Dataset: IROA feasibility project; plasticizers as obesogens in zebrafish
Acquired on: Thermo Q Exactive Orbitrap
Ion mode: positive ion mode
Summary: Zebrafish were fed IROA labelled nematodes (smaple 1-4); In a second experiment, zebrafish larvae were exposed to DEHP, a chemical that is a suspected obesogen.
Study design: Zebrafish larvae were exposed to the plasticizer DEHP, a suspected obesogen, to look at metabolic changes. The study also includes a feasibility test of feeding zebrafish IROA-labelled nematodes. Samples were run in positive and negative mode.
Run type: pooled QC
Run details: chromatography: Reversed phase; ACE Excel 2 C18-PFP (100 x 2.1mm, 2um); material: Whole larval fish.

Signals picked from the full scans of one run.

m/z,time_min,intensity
153.089,0.06,4.1e5
151.073,0.06,1.7e5
125.082,0.06,1.5e5
126.077,0.06,4.3e5
103.955,0.06,3.3e5
140.057,0.06,3.2e5
121.966,0.06,1.7e5
136.062,0.06,1.3e5
200.996,0.06,1.2e6
163.990,0.06,8.1e5
247.167,0.06,7.1e5
88.076,0.06,4.7e5
224.011,0.06,4.5e5
242.283,0.06,4.3e5
305.898,0.06,3.3e5
155.974,0.06,2.0e5
359.817,0.06,1.9e5
241.883,0.06,1.8e5
88.050,0.06,1.6e5
226.012,0.06,1.6e5
124.087,0.06,1.2e6
166.097,0.06,5.2e5
132.531,0.06,2.1e5
130.533,0.06,1.6e5
148.474,0.07,1.3e6
77.500,0.07,1.2e6
100.011,0.07,1.1e6
101.508,0.07,7.9e5
139.988,0.07,7.8e5
117.028,0.07,7.4e5
104.107,0.07,6.4e5
131.533,0.07,5.5e5
100.932,0.07,4.5e5
117.139,0.07,4.5e5
145.954,0.07,4.1e5
285.892,0.07,3.6e5
92.503,0.07,3.4e5
91.009,0.07,3.3e5
102.509,0.07,3.2e5
122.964,0.07,3.2e5
185.982,0.07,3.0e5
127.961,0.07,3.0e5
142.958,0.07,3.0e5
147.976,0.07,2.5e5
113.518,0.07,2.4e5
138.980,0.07,2.1e5
70.991,0.07,1.8e5
128.107,0.07,1.5e5
116.107,0.07,1.4e5
138.995,0.07,1.4e6
102.535,0.07,1.1e6
131.974,0.07,7.6e5
136.966,0.07,7.3e5
162.998,0.07,7.1e5
286.891,0.07,6.8e5
107.517,0.07,6.7e5
105.520,0.07,6.2e5
142.977,0.07,5.4e5
78.999,0.07,5.2e5
145.035,0.07,5.2e5
271.916,0.07,4.5e5
137.987,0.07,4.2e5
77.001,0.07,4.2e5
152.995,0.07,4.1e5
92.522,0.07,4.1e5
158.972,0.07,4.1e5
91.006,0.07,4.0e5
86.506,0.07,3.5e5
300.921,0.07,3.5e5
157.479,0.07,3.5e5
168.987,0.07,3.4e5
72.937,0.07,3.4e5
153.993,0.07,3.4e5
78.501,0.07,2.9e5
259.893,0.07,2.9e5
96.960,0.07,2.6e5
193.929,0.07,2.4e5
114.964,0.07,2.3e5
234.956,0.07,2.3e5
79.996,0.07,2.2e5
201.990,0.07,2.1e5
145.972,0.07,2.1e5
142.991,0.07,2.0e5
138.495,0.07,1.9e5
119.523,0.07,1.8e5
163.490,0.07,1.8e5
91.024,0.07,1.7e5
160.964,0.07,1.5e5
117.959,0.07,1.4e5
108.518,0.07,4.3e5
147.970,0.07,2.5e5
130.522,0.07,2.3e5
199.987,0.08,4.7e5
119.013,0.08,3.1e5
131.081,0.08,2.8e5
195.993,0.08,1.4e5
118.086,0.08,1.1e6
90.055,0.08,4.7e5
158.003,0.08,1.8e5
156.966,0.08,1.5e5
126.972,0.08,1.4e5
167.998,0.08,1.4e5
148.977,0.09,7.1e5
143.040,0.09,1.9e5
176.972,0.16,4.3e5
186.956,0.18,1.9e5
94.005,0.18,2.4e5
74.060,0.20,2.9e5
119.081,0.24,1.6e5
90.976,0.33,1.4e5
116.053,0.41,2.3e5
159.969,0.46,1.3e6
90.976,0.51,1.6e5
139.982,0.53,6.1e5
98.984,0.53,2.4e5
122.019,0.55,2.2e5
120.024,0.55,2.0e5
130.008,0.55,1.5e5
84.038,0.58,3.0e5
154.497,0.58,1.5e5
174.024,0.59,5.3e5
123.040,0.59,4.2e5
70.514,0.59,2.8e5
102.535,0.59,2.7e5
88.525,0.59,2.6e5
97.991,0.59,2.3e5
92.043,0.59,1.9e5
101.025,0.59,1.9e5
170.040,0.59,1.6e5
90.020,0.59,1.5e5
100.024,0.59,1.2e6
71.029,0.59,3.2e5
147.989,0.59,1.9e5
260.010,0.59,1.7e5
144.992,0.59,3.8e5
171.043,0.59,2.5e5
139.527,0.59,2.4e5
147.025,0.59,2.2e5
177.957,0.59,2.0e5
187.986,0.59,2.0e5
89.035,0.59,1.4e5
95.044,0.60,3.7e5
97.029,0.60,2.1e5
147.516,0.60,2.0e5
265.014,0.60,1.9e5
241.999,0.60,1.2e6
136.008,0.60,7.6e5
91.024,0.60,7.1e5
83.060,0.60,7.1e5
132.998,0.60,5.5e5
162.007,0.60,4.8e5
84.037,0.60,4.2e5
114.987,0.60,3.5e5
243.996,0.60,3.5e5
84.011,0.60,3.4e5
107.001,0.60,3.3e5
185.023,0.60,3.1e5
74.032,0.60,2.3e5
168.016,0.60,2.1e5
165.050,0.60,1.9e5
219.984,0.60,1.7e5
134.991,0.60,1.7e5
132.014,0.60,1.7e5
155.030,0.60,1.6e5
220.981,0.60,1.6e5
195.968,0.60,1.4e5
81.014,0.60,4.1e5
97.534,0.60,3.5e5
94.545,0.60,2.7e5
92.541,0.60,2.6e5
170.047,0.60,1.9e5
133.983,0.60,1.8e5
118.035,0.60,1.7e5
94.521,0.60,1.7e5
72.009,0.60,1.6e5
217.951,0.60,1.5e5
100.033,0.61,8.6e5
82.022,0.61,4.6e5
127.003,0.61,4.3e5
88.990,0.61,3.2e5
74.531,0.61,2.7e5
88.521,0.61,2.2e5
115.494,0.61,1.4e5
128.520,0.61,1.4e5
223.989,0.61,4.2e5
131.020,0.61,2.7e5
124.500,0.61,1.7e5
124.024,0.61,1.7e5
108.536,0.61,1.6e5
70.979,0.61,1.6e5
137.007,0.61,1.5e5
171.991,0.61,9.1e5
214.917,0.61,8.7e5
79.520,0.61,6.3e5
218.984,0.61,5.8e5
257.976,0.61,5.8e5
91.524,0.61,3.9e5
142.989,0.61,3.9e5
243.000,0.61,3.4e5
195.025,0.61,3.0e5
100.029,0.61,3.0e5
142.035,0.61,2.9e5
120.981,0.61,2.8e5
169.976,0.61,2.8e5
89.545,0.61,2.5e5
172.008,0.61,2.2e5
200.973,0.61,2.2e5
211.002,0.61,2.0e5
146.508,0.61,1.6e5
239.966,0.62,9.7e5
216.950,0.62,9.6e5
198.940,0.62,3.9e5
234.961,0.62,3.7e5
255.943,0.62,3.6e5
88.953,0.62,1.5e5
116.071,0.62,9.2e5
232.928,0.62,5.2e5
115.086,0.62,3.0e5
156.042,0.63,5.6e5
266.927,0.63,4.2e5
334.915,0.63,4.0e5
282.904,0.63,3.6e5
402.901,0.63,3.0e5
284.938,0.63,2.3e5
350.891,0.63,2.3e5
177.996,0.63,2.3e5
418.879,0.63,2.1e5
193.973,0.63,2.0e5
136.969,0.63,2.0e5
268.960,0.63,2.0e5
470.888,0.63,1.9e5
318.936,0.63,1.9e5
538.877,0.63,1.4e5
170.957,0.63,5.7e5
154.980,0.63,2.5e5
356.908,0.63,1.2e6
340.930,0.63,8.6e5
408.919,0.63,7.7e5
492.884,0.63,4.9e5
155.079,0.63,3.8e5
476.905,0.63,3.7e5
612.882,0.63,2.2e5
134.966,0.63,1.4e5
424.895,0.64,9.8e5
304.896,0.64,3.9e5
560.869,0.64,3.3e5
156.948,0.64,2.9e5
696.846,0.64,2.9e5
628.861,0.64,2.9e5
544.895,0.64,2.7e5
764.830,0.64,2.1e5
440.871,0.64,2.0e5
680.866,0.64,1.9e5
372.883,0.64,1.7e5
164.920,0.64,6.5e5
169.094,0.64,2.4e5
436.868,0.64,1.5e5
118.972,0.64,1.5e5
83.022,0.64,6.0e5
300.896,0.64,2.5e5
368.883,0.64,1.8e5
180.894,0.64,1.6e5
832.816,0.64,1.5e5
770.851,0.65,1.1e6
838.833,0.65,8.5e5
718.840,0.65,6.4e5
650.848,0.65,5.8e5
786.827,0.65,4.8e5
906.825,0.65,3.8e5
854.808,0.65,3.4e5
974.816,0.65,2.7e5
676.857,0.65,2.7e5
608.869,0.65,2.3e5
642.862,0.65,2.2e5
668.869,0.65,2.1e5
710.848,0.65,2.1e5
744.843,0.65,1.8e5
684.843,0.65,1.5e5
600.880,0.65,1.4e5
224.936,0.65,1.4e5
514.876,0.65,1.1e6
582.860,0.65,8.0e5
394.873,0.65,6.7e5
326.886,0.65,5.6e5
462.860,0.65,5.5e5
274.872,0.65,3.3e5
530.846,0.65,2.5e5
598.838,0.65,2.3e5
105.042,0.65,2.3e5
922.793,0.65,1.7e5
666.822,0.65,1.4e5
190.911,0.65,9.0e5
692.834,0.65,6.8e5
760.820,0.65,4.7e5
828.807,0.65,3.3e5
192.910,0.65,1.4e5
142.948,0.65,1.4e5
164.929,0.65,1.3e5
488.871,0.66,1.3e6
436.859,0.66,1.1e6
556.857,0.66,7.8e5
422.879,0.66,7.2e5
504.846,0.66,5.9e5
624.848,0.66,5.8e5
490.868,0.66,4.5e5
438.854,0.66,4.3e5
614.815,0.66,4.0e5
572.835,0.66,3.7e5
682.807,0.66,3.5e5
384.846,0.66,3.3e5
640.822,0.66,2.9e5
558.856,0.66,2.7e5
616.814,0.66,2.4e5
506.843,0.66,2.4e5
452.830,0.66,2.1e5
278.893,0.66,1.6e5
368.869,0.66,1.4e6
410.856,0.66,1.3e6
300.883,0.66,1.2e6
478.843,0.66,8.0e5
546.830,0.66,5.5e5
370.866,0.66,5.3e5
480.841,0.66,4.9e5
302.880,0.66,4.2e5
494.815,0.66,3.7e5
538.800,0.66,3.4e5
548.825,0.66,3.0e5
496.815,0.66,2.7e5
604.788,0.66,2.6e5
606.784,0.66,2.6e5
562.805,0.66,2.5e5
672.774,0.66,1.9e5
564.800,0.66,1.8e5
358.841,0.66,1.2e6
344.866,0.66,1.1e6
412.851,0.66,8.6e5
360.839,0.66,8.1e5
426.829,0.66,7.9e5
177.061,0.66,7.2e5
428.827,0.66,5.6e5
468.814,0.66,5.4e5
470.810,0.66,5.3e5
486.787,0.66,3.6e5
484.786,0.66,3.5e5
536.800,0.66,3.4e5
526.770,0.66,2.9e5
596.759,0.66,2.7e5
236.891,0.66,2.6e5
316.857,0.66,2.5e5
594.758,0.66,2.3e5
552.773,0.66,2.3e5
554.769,0.66,2.3e5
612.731,0.66,2.3e5
442.804,0.66,2.1e5
488.784,0.66,1.8e5
472.807,0.66,1.7e5
444.800,0.66,1.6e5
346.861,0.66,1.6e5
530.765,0.66,1.5e5
502.759,0.66,1.3e5
150.932,0.67,1.1e6
332.839,0.67,1.1e6
400.827,0.67,1.1e6
292.852,0.67,1.0e6
402.825,0.67,9.7e5
416.801,0.67,7.9e5
418.798,0.67,7.5e5
460.780,0.67,5.8e5
458.784,0.67,4.3e5
528.770,0.67,3.9e5
336.833,0.67,3.6e5
404.821,0.67,3.4e5
518.740,0.67,3.4e5
544.744,0.67,2.9e5
420.795,0.67,2.9e5
374.816,0.67,2.9e5
434.771,0.67,2.6e5
462.780,0.67,2.6e5
278.875,0.67,2.5e5
586.727,0.67,2.4e5
171.053,0.67,2.4e5
432.775,0.67,2.4e5
376.814,0.67,2.4e5
516.743,0.67,2.3e5
602.700,0.67,2.1e5
492.729,0.67,1.9e5
542.748,0.67,1.7e5
604.699,0.67,1.6e5
654.715,0.67,1.6e5
660.658,0.67,1.6e5
588.726,0.67,1.4e5
600.705,0.67,1.4e5
546.740,0.67,1.3e5
252.866,0.67,1.3e5
334.837,0.67,1.2e6
348.812,0.67,9.3e5
392.794,0.67,9.3e5
210.887,0.67,8.3e5
191.077,0.67,8.2e5
390.797,0.67,7.5e5
